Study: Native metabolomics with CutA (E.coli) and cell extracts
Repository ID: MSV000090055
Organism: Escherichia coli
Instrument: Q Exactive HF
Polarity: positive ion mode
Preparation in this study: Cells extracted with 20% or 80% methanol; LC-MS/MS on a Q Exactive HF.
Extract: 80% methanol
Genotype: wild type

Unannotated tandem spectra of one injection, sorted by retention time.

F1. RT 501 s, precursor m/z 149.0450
peakList <- data.frame(mzs = c(149.0448, 121.0387, 121.0294, 93.0373, 91.0580, 75.0267, 73.0473, 65.0392),
  intensities = c(46, 15, 50, 40, 100, 27, 39, 24))

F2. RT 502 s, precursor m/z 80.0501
peakList <- data.frame(mzs = c(80.0501, 70.7727, 53.9981, 53.0029, 52.3102),
  intensities = c(100, 3, 13, 57, 3))

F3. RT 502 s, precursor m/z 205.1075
peakList <- data.frame(mzs = c(197.0659, 194.0295, 171.0140, 155.0192, 153.0033),
  intensities = c(15, 2, 100, 25, 10))

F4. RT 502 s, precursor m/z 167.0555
peakList <- data.frame(mzs = c(167.0554, 139.1236, 125.1078, 121.1010),
  intensities = c(100, 43, 43, 43))

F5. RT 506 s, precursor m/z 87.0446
peakList <- data.frame(mzs = c(87.0446, 84.0155, 75.0100, 69.0705, 67.0548, 62.0029, 59.0498, 56.9655, 55.0549, 53.0030),
  intensities = c(95, 8, 3, 100, 3, 2, 19, 31, 14, 7))

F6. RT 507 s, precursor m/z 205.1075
peakList <- data.frame(mzs = c(197.0661, 179.0557, 171.0140, 155.0191, 153.0031),
  intensities = c(20, 2, 100, 23, 11))

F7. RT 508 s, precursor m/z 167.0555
peakList <- data.frame(mzs = c(167.0556, 125.1083, 107.0861, 96.0477, 94.9062),
  intensities = c(100, 44, 35, 28, 26))

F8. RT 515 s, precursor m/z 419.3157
peakList <- data.frame(mzs = c(383.4493, 198.0929, 176.8488, 149.0235, 85.1017, 71.0862, 57.0706),
  intensities = c(3, 4, 3, 92, 53, 100, 52))

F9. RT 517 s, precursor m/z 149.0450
peakList <- data.frame(mzs = c(149.0436, 121.0393, 121.0288, 111.0441, 93.0369, 91.0578, 75.0271, 73.0474, 65.0393, 58.0336),
  intensities = c(33, 17, 100, 13, 22, 66, 20, 21, 32, 6))

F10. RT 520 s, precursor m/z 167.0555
peakList <- data.frame(mzs = c(167.0549, 125.1076),
  intensities = c(100, 56))

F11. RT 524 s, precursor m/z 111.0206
peakList <- data.frame(mzs = c(97.0101, 88.0048, 70.0658, 69.0705, 55.0550, 55.0185),
  intensities = c(47, 63, 100, 22, 14, 6))

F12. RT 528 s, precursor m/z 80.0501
peakList <- data.frame(mzs = c(80.0501, 62.2204, 53.9980, 53.0029, 52.3587),
  intensities = c(100, 2, 10, 59, 2))

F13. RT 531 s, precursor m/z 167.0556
peakList <- data.frame(mzs = c(167.0559, 139.1234, 125.1076, 117.0854, 107.0859, 97.0583, 79.0548),
  intensities = c(100, 42, 55, 40, 50, 31, 36))

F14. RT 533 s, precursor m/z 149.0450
peakList <- data.frame(mzs = c(149.0442, 121.0388, 121.0288, 93.0371, 91.0579, 75.0268, 73.0473, 65.0393),
  intensities = c(48, 13, 73, 51, 100, 24, 39, 23))

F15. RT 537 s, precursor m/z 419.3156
peakList <- data.frame(mzs = c(346.7765, 336.7548, 303.3423, 167.0328, 149.0234, 85.1018, 71.0862, 57.0706),
  intensities = c(4, 3, 4, 4, 81, 47, 100, 49))

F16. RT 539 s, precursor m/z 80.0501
peakList <- data.frame(mzs = c(80.0501, 53.9982, 53.0802, 53.0397, 53.0029),
  intensities = c(100, 10, 2, 2, 55))

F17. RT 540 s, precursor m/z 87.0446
peakList <- data.frame(mzs = c(87.0446, 84.0157, 75.0102, 69.0705, 67.0550, 59.0499, 56.9655, 55.0549, 53.0029),
  intensities = c(97, 6, 4, 100, 3, 21, 30, 14, 5))

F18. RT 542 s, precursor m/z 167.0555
peakList <- data.frame(mzs = c(167.0558, 139.1228, 125.1075, 79.0547, 71.0307, 63.9573, 63.0218, 57.9559),
  intensities = c(89, 85, 100, 46, 40, 40, 39, 46))

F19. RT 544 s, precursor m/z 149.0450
peakList <- data.frame(mzs = c(149.0446, 123.8631, 121.0386, 121.0286, 93.0375, 91.0580, 75.0265, 73.0472, 65.0391),
  intensities = c(50, 9, 11, 63, 55, 100, 22, 33, 26))

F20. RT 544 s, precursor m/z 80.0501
peakList <- data.frame(mzs = c(80.0501, 71.9727, 53.9982, 53.0393, 53.0029),
  intensities = c(100, 2, 12, 3, 60))

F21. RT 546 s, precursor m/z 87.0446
peakList <- data.frame(mzs = c(87.0446, 84.0157, 69.0706, 59.0498, 56.9655, 55.0550, 53.0029),
  intensities = c(97, 8, 100, 20, 38, 12, 7))

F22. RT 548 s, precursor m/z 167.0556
peakList <- data.frame(mzs = c(167.0550, 124.1120, 73.8949),
  intensities = c(100, 53, 51))

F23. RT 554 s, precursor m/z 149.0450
peakList <- data.frame(mzs = c(149.0451, 121.0288, 93.0377, 91.0580, 75.0266, 73.0474, 72.0579, 65.0392),
  intensities = c(46, 47, 53, 100, 29, 48, 9, 17))

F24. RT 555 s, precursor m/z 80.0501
peakList <- data.frame(mzs = c(80.0501, 62.9206, 53.9981, 53.0029),
  intensities = c(100, 3, 11, 66))

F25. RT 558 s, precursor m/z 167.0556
peakList <- data.frame(mzs = c(167.0555, 125.1072, 52.9102),
  intensities = c(100, 96, 42))

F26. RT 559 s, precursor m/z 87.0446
peakList <- data.frame(mzs = c(87.0446, 84.0156, 75.0099, 69.0705, 67.0550, 59.0498, 58.9656, 56.9655, 55.0550, 53.0029),
  intensities = c(100, 5, 4, 98, 3, 18, 3, 32, 13, 6))

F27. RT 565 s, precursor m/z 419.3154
peakList <- data.frame(mzs = c(185.0866, 149.0234, 85.1017, 71.0862, 57.0706),
  intensities = c(3, 83, 50, 100, 55))

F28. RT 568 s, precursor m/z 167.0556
peakList <- data.frame(mzs = c(167.0557, 125.1070),
  intensities = c(100, 81))

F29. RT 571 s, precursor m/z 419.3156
peakList <- data.frame(mzs = c(353.1055, 328.3083, 149.0234, 135.9970, 85.1017, 74.0969, 71.0862, 69.9129, 57.0706),
  intensities = c(4, 4, 86, 3, 46, 3, 100, 3, 44))

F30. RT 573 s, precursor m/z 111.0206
peakList <- data.frame(mzs = c(97.0099, 93.0705, 88.0047, 70.0658, 69.0706, 55.0549),
  intensities = c(67, 9, 100, 94, 51, 34))

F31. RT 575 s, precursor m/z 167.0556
peakList <- data.frame(mzs = c(167.0550, 139.1235, 125.1076, 79.0550, 65.0733),
  intensities = c(100, 58, 88, 62, 46))

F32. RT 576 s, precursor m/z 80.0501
peakList <- data.frame(mzs = c(80.0500, 74.8630, 67.3073, 66.1792, 53.9982, 53.0029),
  intensities = c(100, 2, 2, 2, 13, 57))

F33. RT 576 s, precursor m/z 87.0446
peakList <- data.frame(mzs = c(87.0445, 84.0151, 69.0706, 59.0499, 56.9656, 55.0549, 53.0029),
  intensities = c(91, 6, 100, 18, 24, 15, 8))

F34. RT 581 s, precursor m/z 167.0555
peakList <- data.frame(mzs = c(167.0561, 139.1230, 125.1072, 107.0859, 98.0244, 97.0284, 95.0496, 82.0523, 79.0548, 70.0659),
  intensities = c(72, 49, 83, 61, 42, 50, 100, 45, 48, 41))

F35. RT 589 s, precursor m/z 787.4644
peakList <- data.frame(mzs = c(561.4496, 440.1788, 353.2635, 323.2183, 322.0677, 303.3327, 205.2473),
  intensities = c(100, 5, 5, 12, 5, 6, 4))

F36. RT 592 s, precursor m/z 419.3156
peakList <- data.frame(mzs = c(149.0234, 85.1018, 71.0862, 57.0705),
  intensities = c(79, 46, 100, 50))

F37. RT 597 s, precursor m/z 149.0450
peakList <- data.frame(mzs = c(149.0448, 121.0389, 121.0287, 93.0701, 93.0374, 91.0579, 75.0269, 73.0473, 65.0393),
  intensities = c(67, 21, 63, 13, 53, 100, 31, 48, 17))

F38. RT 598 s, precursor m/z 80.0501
peakList <- data.frame(mzs = c(80.0500, 59.5952, 53.9981, 53.6006, 53.0029),
  intensities = c(100, 2, 13, 2, 66))

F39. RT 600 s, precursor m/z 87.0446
peakList <- data.frame(mzs = c(87.0446, 73.9527, 69.0705, 59.0498, 56.9655, 55.0549, 53.0029),
  intensities = c(83, 3, 100, 20, 8, 20, 9))

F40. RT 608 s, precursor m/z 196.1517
peakList <- data.frame(mzs = c(173.1353, 107.0524, 105.0735, 91.0579, 81.0705, 79.0212, 68.9895),
  intensities = c(27, 11, 12, 100, 12, 6, 6))

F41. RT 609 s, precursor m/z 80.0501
peakList <- data.frame(mzs = c(80.0501, 68.0069, 53.9982, 53.0029),
  intensities = c(100, 2, 10, 64))

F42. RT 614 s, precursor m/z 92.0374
peakList <- data.frame(mzs = c(90.0007, 89.0024, 65.0264, 59.9308, 52.0189),
  intensities = c(10, 38, 12, 17, 100))

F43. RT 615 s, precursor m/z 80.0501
peakList <- data.frame(mzs = c(80.0500, 78.1866, 75.7504, 65.8499, 62.3365, 56.4644, 53.9980, 53.0029, 52.8566),
  intensities = c(100, 2, 2, 2, 2, 2, 11, 66, 2))

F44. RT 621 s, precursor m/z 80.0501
peakList <- data.frame(mzs = c(80.0501, 53.9981, 53.0394, 53.0029),
  intensities = c(100, 14, 4, 67))

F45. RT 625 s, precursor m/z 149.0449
peakList <- data.frame(mzs = c(149.0449, 121.0387, 121.0285, 93.0374, 91.0579, 75.0266, 73.0472, 65.0391),
  intensities = c(48, 18, 65, 21, 100, 28, 39, 24))

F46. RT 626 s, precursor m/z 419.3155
peakList <- data.frame(mzs = c(325.1294, 315.3211, 222.8001, 199.1309, 149.0234, 85.1017, 71.0862, 60.9731, 57.0706),
  intensities = c(3, 3, 8, 3, 92, 49, 100, 3, 51))

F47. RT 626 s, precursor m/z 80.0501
peakList <- data.frame(mzs = c(80.0500, 53.9981, 53.0392, 53.0029, 52.0188),
  intensities = c(100, 11, 2, 62, 3))

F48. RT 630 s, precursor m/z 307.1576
peakList <- data.frame(mzs = c(257.0325, 255.0532, 247.0112, 232.9958, 229.0013, 225.0421, 214.9857, 213.0063, 198.9910, 197.0111),
  intensities = c(21, 10, 31, 24, 100, 12, 46, 34, 15, 19))

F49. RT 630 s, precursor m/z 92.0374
peakList <- data.frame(mzs = c(90.0011, 89.0024, 76.0457, 73.0884, 65.0267, 59.9308, 52.0189),
  intensities = c(5, 30, 5, 5, 9, 15, 100))

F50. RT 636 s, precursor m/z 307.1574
peakList <- data.frame(mzs = c(257.0331, 255.0531, 247.0124, 232.9963, 229.0011, 225.0420, 214.9858, 213.0065, 198.9904, 197.0110),
  intensities = c(23, 13, 40, 25, 100, 13, 49, 39, 17, 19))

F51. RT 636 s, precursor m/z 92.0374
peakList <- data.frame(mzs = c(92.0375, 90.0002, 89.0026, 66.0218, 59.9309, 52.0189),
  intensities = c(5, 5, 27, 5, 12, 100))

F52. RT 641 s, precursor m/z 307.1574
peakList <- data.frame(mzs = c(257.0331, 247.0121, 241.0391, 232.9972, 229.0014, 225.0428, 214.9859, 213.0063, 198.9906, 197.0115),
  intensities = c(22, 35, 17, 23, 100, 15, 46, 36, 17, 31))

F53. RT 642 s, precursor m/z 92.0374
peakList <- data.frame(mzs = c(92.0378, 89.0025, 65.0264, 59.9311, 52.0189),
  intensities = c(5, 23, 8, 9, 100))

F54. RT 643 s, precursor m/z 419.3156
peakList <- data.frame(mzs = c(149.0235, 85.1017, 71.0862, 57.0705),
  intensities = c(83, 39, 100, 45))

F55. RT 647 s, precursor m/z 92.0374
peakList <- data.frame(mzs = c(89.0025, 65.0266, 59.9310, 52.0189),
  intensities = c(27, 12, 6, 100))

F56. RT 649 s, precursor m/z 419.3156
peakList <- data.frame(mzs = c(149.0235, 85.9491, 85.1017, 71.0862, 65.8986, 57.0706),
  intensities = c(98, 3, 48, 100, 3, 53))

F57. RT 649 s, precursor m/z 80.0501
peakList <- data.frame(mzs = c(80.0500, 76.1277, 61.8240, 57.5418, 53.9981, 53.0029),
  intensities = c(100, 2, 3, 3, 12, 56))

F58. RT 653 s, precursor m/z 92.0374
peakList <- data.frame(mzs = c(89.0023, 65.0263, 59.9308, 52.0189),
  intensities = c(18, 5, 8, 100))

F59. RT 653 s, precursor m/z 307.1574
peakList <- data.frame(mzs = c(257.0335, 247.0123, 241.0377, 232.9959, 229.0016, 225.0424, 214.9858, 213.0068, 198.9910, 197.0113),
  intensities = c(24, 34, 14, 23, 100, 15, 49, 37, 15, 19))

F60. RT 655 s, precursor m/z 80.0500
peakList <- data.frame(mzs = c(80.0500, 53.9982, 53.0029),
  intensities = c(100, 11, 60))
